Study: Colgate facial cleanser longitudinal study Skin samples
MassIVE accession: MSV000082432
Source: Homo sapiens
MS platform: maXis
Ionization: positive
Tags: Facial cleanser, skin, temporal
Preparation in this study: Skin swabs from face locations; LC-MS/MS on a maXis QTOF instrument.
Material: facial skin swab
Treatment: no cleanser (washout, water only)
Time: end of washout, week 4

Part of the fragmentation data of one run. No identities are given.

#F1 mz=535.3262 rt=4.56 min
# ProductMz;rel_int
137.0361;97
170.0982;117
189.0977;125
217.1337;111
233.0807;113
237.0697;108
253.1310;111
272.1396;104
307.1453;118
325.1347;107
333.2242;211
335.2048;174
338.2097;124
379.2166;144
391.2246;100
420.2485;135
477.2897;98
515.3160;118
517.3300;100
533.2225;215
533.3204;638
535.3329;1000

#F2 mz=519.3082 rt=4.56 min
# ProductMz;rel_int
147.0970;643
172.1107;635
232.9173;595
251.1161;532
253.1160;706
279.1941;643
287.1176;619
291.1764;682
292.1832;539
329.1749;666
331.1383;722
336.2273;547
352.1122;746
359.2545;555
393.2248;595
415.2176;786
435.2639;516
466.1243;571
499.2738;516
501.3101;722
517.2488;960
517.3102;1000

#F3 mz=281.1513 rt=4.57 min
# ProductMz;rel_int
107.0447;57
107.0838;28
117.0681;78
123.0383;33
133.0621;122
134.0634;33
147.0784;43
159.0782;29
163.0703;26
171.1074;49
173.0904;31
187.1097;98
188.1101;51
197.0524;37
199.0715;117
211.0711;302
213.0806;28
225.0846;28
238.0979;27
239.1161;36
265.2146;35
281.1498;1000

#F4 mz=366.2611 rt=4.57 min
# ProductMz;rel_int
102.0527;317
109.0638;255
119.0731;187
135.1093;211
157.0044;199
158.0751;261
167.0619;175
173.1178;187
175.1065;169
177.0782;211
191.1012;234
203.1670;202
239.2099;202
249.1360;258
254.1066;252
267.1001;181
267.1241;181
307.1189;178
347.2419;193
348.2427;1000
349.2315;457
351.2127;184

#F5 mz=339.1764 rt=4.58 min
# ProductMz;rel_int
82.1085;844
91.0525;461
99.0424;372
99.0795;322
110.1061;383
123.0805;339
147.1124;278
163.0680;322
165.1230;244
176.9783;300
185.0231;367
185.1230;294
190.0934;283
203.1393;278
207.0883;283
258.1084;300
259.0790;333
273.1750;350
303.2234;272
308.2229;316
337.0972;1000
337.1918;361

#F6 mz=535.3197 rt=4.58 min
# ProductMz;rel_int
109.0635;242
113.0699;221
135.0751;279
139.0511;227
147.1126;242
153.0846;206
163.0832;209
175.1119;215
213.1783;233
216.1564;258
281.1495;267
292.0773;251
311.1226;209
375.1732;202
376.2114;215
417.2253;212
445.2871;273
475.2762;212
477.2815;288
501.3238;227
532.3129;337
533.3038;1000

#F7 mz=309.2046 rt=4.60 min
# ProductMz;rel_int
83.0825;202
123.0409;231
125.0954;369
133.0565;213
144.0531;224
149.1383;313
157.0972;216
161.0565;451
183.0984;321
191.1327;265
217.1521;202
244.0215;239
247.2127;209
262.1764;299
274.1868;213
277.2301;228
289.1913;269
291.0875;306
291.1910;586
292.1961;340
293.2036;332
309.2018;1000

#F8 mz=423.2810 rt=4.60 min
# ProductMz;rel_int
115.0673;56
125.0678;59
125.0963;100
130.0064;65
159.1171;63
166.0987;51
179.1458;50
183.1759;59
206.1291;52
233.1086;50
240.2301;1000
241.2149;102
241.2374;122
242.2254;91
303.1847;63
349.2047;64
385.1432;59
389.1742;58
421.2141;240
421.2733;109
421.2930;145
423.2814;429

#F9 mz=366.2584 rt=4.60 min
# ProductMz;rel_int
93.0676;292
141.0851;384
143.1047;523
152.1151;328
168.0687;349
187.1528;410
195.1035;508
240.2294;718
251.1248;502
263.2149;318
275.2016;538
283.1587;333
307.2642;395
308.1227;318
331.0531;297
347.6728;323
348.2517;877
349.1900;308
349.2294;349
364.1200;343
364.2038;472
366.2633;1000

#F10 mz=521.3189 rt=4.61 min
# ProductMz;rel_int
137.0578;124
159.1162;138
184.0727;87
191.1084;100
193.1187;91
237.1713;124
247.1390;96
291.0927;86
296.1096;92
305.1749;95
343.1421;84
345.1883;115
365.1668;100
365.2099;109
368.1512;95
485.2519;115
487.3338;87
498.4920;89
501.2976;86
519.2021;96
519.2817;364
519.3232;1000

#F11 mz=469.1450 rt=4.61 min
# ProductMz;rel_int
99.0431;28
103.0355;20
105.0668;24
152.0736;19
153.0859;20
172.1190;18
173.0564;21
175.0685;37
180.1454;25
189.1130;18
211.0953;19
239.1588;24
248.1660;23
253.1317;26
282.2444;19
353.1500;20
387.2095;18
438.2156;20
449.2637;36
467.2531;101
467.3028;22
469.1393;1000

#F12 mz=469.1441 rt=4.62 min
# ProductMz;rel_int
95.0820;163
111.0777;209
125.0527;152
139.0458;150
147.1139;168
207.1390;183
209.1267;168
217.1082;181
227.1219;181
237.1823;171
245.1438;202
251.1231;307
284.0538;171
318.1425;163
347.1123;173
349.1994;202
355.2518;199
369.1152;196
407.0773;150
466.2875;375
467.2658;287
469.1501;1000

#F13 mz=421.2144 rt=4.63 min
# ProductMz;rel_int
105.0683;214
107.0802;338
123.0535;397
165.1326;230
179.1038;249
189.1212;249
226.1232;280
236.1303;214
237.1589;327
240.2256;272
261.1777;249
283.0947;230
289.1496;226
293.1452;233
309.1730;303
365.2753;218
398.2383;226
401.2718;253
404.2785;381
419.2382;700
419.2683;1000
421.2173;623

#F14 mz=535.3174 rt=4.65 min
# ProductMz;rel_int
93.0625;233
101.0700;233
107.0557;219
159.0792;210
184.0768;406
211.0975;216
249.1160;273
267.1160;230
309.1587;372
335.1841;332
343.3257;261
349.2077;253
373.1883;227
419.2440;273
491.2916;233
519.3105;236
519.3406;483
532.2823;244
533.1897;264
533.2763;696
533.3098;1000
533.3560;489

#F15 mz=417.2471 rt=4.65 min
# ProductMz;rel_int
97.1003;626
113.0921;626
119.0834;701
127.0741;617
167.0665;944
181.0471;645
183.1003;570
203.0598;617
211.1279;636
227.1128;654
245.1323;710
258.1194;617
263.1013;766
263.2084;692
272.1947;580
283.0852;561
299.0614;617
396.2655;748
399.2391;664
401.2765;580
415.2042;1000
415.2521;954

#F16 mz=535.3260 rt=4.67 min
# ProductMz;rel_int
137.0618;86
161.0936;81
184.0721;107
186.0535;97
193.1182;108
199.1255;72
205.0852;91
251.1222;74
269.0762;73
302.1871;90
320.1896;89
333.2173;102
349.1951;103
393.2272;130
403.2595;73
419.2357;99
477.2428;89
477.2863;114
479.2822;124
533.3010;604
533.3909;77
535.3195;1000

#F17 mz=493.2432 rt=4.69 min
# ProductMz;rel_int
99.0458;30
123.0799;41
159.0853;30
167.0961;26
175.1171;32
195.0930;35
201.0889;26
203.1023;32
209.1162;42
237.1383;39
245.1346;38
249.1126;132
250.1131;58
268.1246;35
296.1561;27
305.1410;45
446.2853;27
460.3295;27
477.2935;31
491.2506;74
491.2950;62
493.2409;1000

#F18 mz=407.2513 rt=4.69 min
# ProductMz;rel_int
95.0844;73
99.0499;77
123.0443;86
125.0990;79
139.0518;181
171.0956;78
176.1057;82
207.1020;70
247.1399;73
255.1662;88
257.0456;70
288.1700;74
301.1427;72
329.0948;77
333.2144;86
343.0576;72
371.2539;95
389.2509;95
390.2546;93
405.1790;132
405.2356;195
407.2522;1000

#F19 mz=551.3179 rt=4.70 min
# ProductMz;rel_int
163.0755;168
163.1112;148
177.0900;124
187.9736;136
201.1469;126
212.1481;164
225.1085;228
245.1342;126
251.1177;299
267.1243;121
291.1491;164
297.1604;136
309.1713;185
331.2381;139
335.1878;269
455.2538;131
517.1841;163
535.3217;218
548.3690;227
549.3040;605
549.3724;448
551.3166;1000

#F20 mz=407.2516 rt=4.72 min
# ProductMz;rel_int
93.0423;51
99.0539;73
139.0734;50
157.0947;53
169.0856;70
173.1033;79
179.0860;66
231.0492;48
241.1224;67
251.1997;50
268.1228;58
277.1781;50
289.1429;73
291.2393;77
307.0568;59
311.1014;65
349.7224;66
353.1820;69
389.2295;73
405.2204;165
405.2691;128
407.2563;1000

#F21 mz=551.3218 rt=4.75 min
# ProductMz;rel_int
153.0501;209
166.0987;217
213.1215;312
233.1252;187
235.1381;176
246.1509;211
251.1293;442
261.1078;385
291.1566;244
309.1692;360
313.1797;423
314.1838;339
335.1873;195
335.2239;471
336.1830;198
393.2314;195
415.1338;173
419.2351;171
472.9671;173
549.3002;547
549.3706;585
551.3141;1000

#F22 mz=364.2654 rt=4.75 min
# ProductMz;rel_int
95.0524;732
123.0410;634
125.0989;890
137.0666;634
165.0936;756
167.0713;610
177.0984;805
189.1103;610
190.1127;659
231.0272;573
239.1689;805
255.1758;769
263.2070;805
282.1367;1000
291.3021;585
299.1279;585
309.1844;598
325.0461;610
327.1875;647
345.1987;659
346.2525;756
362.2154;610

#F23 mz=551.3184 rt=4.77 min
# ProductMz;rel_int
82.0630;205
97.0617;207
115.9580;205
133.9666;229
165.0919;193
183.1055;207
184.0631;193
184.1027;311
223.1379;193
233.1494;260
261.1151;239
333.1736;412
335.1831;359
337.2602;195
349.2031;268
377.2716;193
389.2299;198
531.3515;205
532.3309;374
549.3008;1000
549.3644;802
551.3141;807

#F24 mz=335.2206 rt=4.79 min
# ProductMz;rel_int
97.0674;240
149.1277;240
163.1179;111
181.1215;129
189.1075;165
191.1728;121
207.1344;132
209.1523;137
217.1590;132
219.1306;145
219.1461;225
240.1569;207
241.0713;137
251.1466;165
259.1332;158
273.1821;168
299.1673;137
301.1689;183
318.2001;114
333.2067;264
333.2844;142
335.2159;1000

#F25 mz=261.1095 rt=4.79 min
# ProductMz;rel_int
149.1299;70
161.0772;63
179.1794;104
191.0829;112
224.1684;65
227.1508;39
234.0896;65
238.9283;75
243.1262;49
261.1089;1000

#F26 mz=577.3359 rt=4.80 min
# ProductMz;rel_int
147.1057;164
153.0541;255
167.1079;217
177.0548;162
177.0943;204
191.0751;139
197.1317;131
269.1283;164
271.1372;147
295.1479;131
301.1828;143
333.1685;177
335.1856;158
357.1705;151
359.1892;158
419.2306;141
447.2573;166
463.2737;133
517.2940;164
521.3271;185
575.3240;854
577.3382;1000

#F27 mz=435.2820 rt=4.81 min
# ProductMz;rel_int
91.0540;218
116.0654;167
121.1110;158
131.1059;172
141.0839;192
161.0453;150
177.1557;228
181.0743;211
194.1227;155
216.9808;148
235.1192;163
241.1799;155
245.1481;155
252.1627;155
273.1446;201
275.1752;153
299.1427;146
317.1831;150
347.2639;150
388.3035;158
417.2278;150
433.2682;1000

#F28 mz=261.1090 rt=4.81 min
# ProductMz;rel_int
185.1305;46
227.1665;96
227.1926;83
238.9299;130
240.0403;36
243.0881;63
261.1059;1000

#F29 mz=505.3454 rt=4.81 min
# ProductMz;rel_int
95.0842;79
105.0689;73
195.1017;69
203.0731;85
205.1478;71
215.1788;83
227.1066;80
263.1308;71
265.1654;102
267.1662;66
290.1367;100
356.1651;70
360.2980;67
406.3019;70
431.2486;98
471.3430;91
487.3322;174
489.2271;73
503.2572;186
503.2928;305
503.3352;351
505.3494;1000

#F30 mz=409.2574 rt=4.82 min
# ProductMz;rel_int
97.0642;74
115.0751;90
163.1141;92
167.1067;103
176.1128;85
179.1100;94
196.1015;77
222.1130;99
229.0513;89
247.1736;79
253.0219;81
288.1423;74
293.2144;86
321.2027;82
365.2182;110
371.2603;74
385.6904;114
390.2742;95
393.2529;140
407.1953;148
407.2502;149
409.2522;1000
